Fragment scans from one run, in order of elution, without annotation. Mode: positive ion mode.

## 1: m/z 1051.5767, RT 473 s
75.9153[39];84.8898[34];85.0287[76];113.0022[35];132.8232[41];133.1335[41];224.9470[68];405.1350[70];507.7393[46];562.6222[36];645.3418[278];673.3690[135];915.4115[67];915.6006[1000]

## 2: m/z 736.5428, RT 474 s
53.9344[11];57.0706[133];74.0970[1000];89.8988[12];179.1865[14];224.2458[19];284.0625[11];383.1408[34];439.2019[57];495.2644[103];551.3256[58];607.3877[27]

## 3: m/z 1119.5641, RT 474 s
84.9308[18];85.0288[47];97.0290[25];118.0238[22];158.0472[19];176.8176[22];273.3297[20];347.0939[34];405.1348[43];421.1286[69];468.1291[23];645.2354[26];645.3462[331];673.2694[20];673.3782[200];915.6006[1000]

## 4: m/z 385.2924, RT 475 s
113.0533[64];127.1277[55];266.1086[68];385.2925[1000]

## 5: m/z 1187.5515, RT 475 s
85.0286[39];224.9491[57];405.1392[65];421.9688[31];447.4719[30];495.3410[29];501.6809[29];645.3433[274];673.3777[221];915.6005[1000];1006.7850[32];1158.9852[33]

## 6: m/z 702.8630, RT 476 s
50.9090[20];90.9772[583];108.9347[20];145.8667[19];158.9641[571];226.9515[1000];281.2766[20];362.9259[38];376.8418[24];443.1826[23]

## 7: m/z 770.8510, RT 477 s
90.9771[582];158.9639[500];159.0112[20];226.9513[1000];226.9721[17];294.9373[26];303.3178[41];362.9247[77]

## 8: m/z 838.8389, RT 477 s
90.9771[460];158.9641[542];226.9515[1000];294.9384[39];362.9239[210];430.9121[56];528.6262[25];813.9857[31]

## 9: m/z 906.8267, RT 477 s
79.9175[28];89.9696[26];90.9770[412];158.9643[417];226.9515[1000];362.9259[216];430.9135[81];459.3567[29]

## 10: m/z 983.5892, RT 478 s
69.0340[44];81.0339[19];85.0290[78];87.0444[13];97.0286[34];99.0445[13];103.0393[12];109.0282[15];127.0384[26];145.0489[12];199.2561[13];218.2758[82];234.2670[14];347.0931[51];365.1038[17];405.1348[72];418.3473[13];421.1318[18];645.3452[351];673.3752[182];915.6006[1000];915.7972[15]

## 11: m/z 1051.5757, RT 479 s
90.0751[59];92.0799[53];224.9434[106];281.2214[66];405.1360[65];449.9722[63];645.3418[247];673.3716[135];915.5993[1000]

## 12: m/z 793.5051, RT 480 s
69.0342[58];85.0287[72];158.0607[62];303.3368[126];483.2935[346];524.2186[48];527.0149[57];725.5175[1000]

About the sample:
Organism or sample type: Bacillus subtilis
MS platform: Q Exactive HF
Preparation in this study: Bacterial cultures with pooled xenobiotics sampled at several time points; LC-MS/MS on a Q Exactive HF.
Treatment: control (no xenobiotics)
Time: time point 9
Method: Q Exactive HF
Data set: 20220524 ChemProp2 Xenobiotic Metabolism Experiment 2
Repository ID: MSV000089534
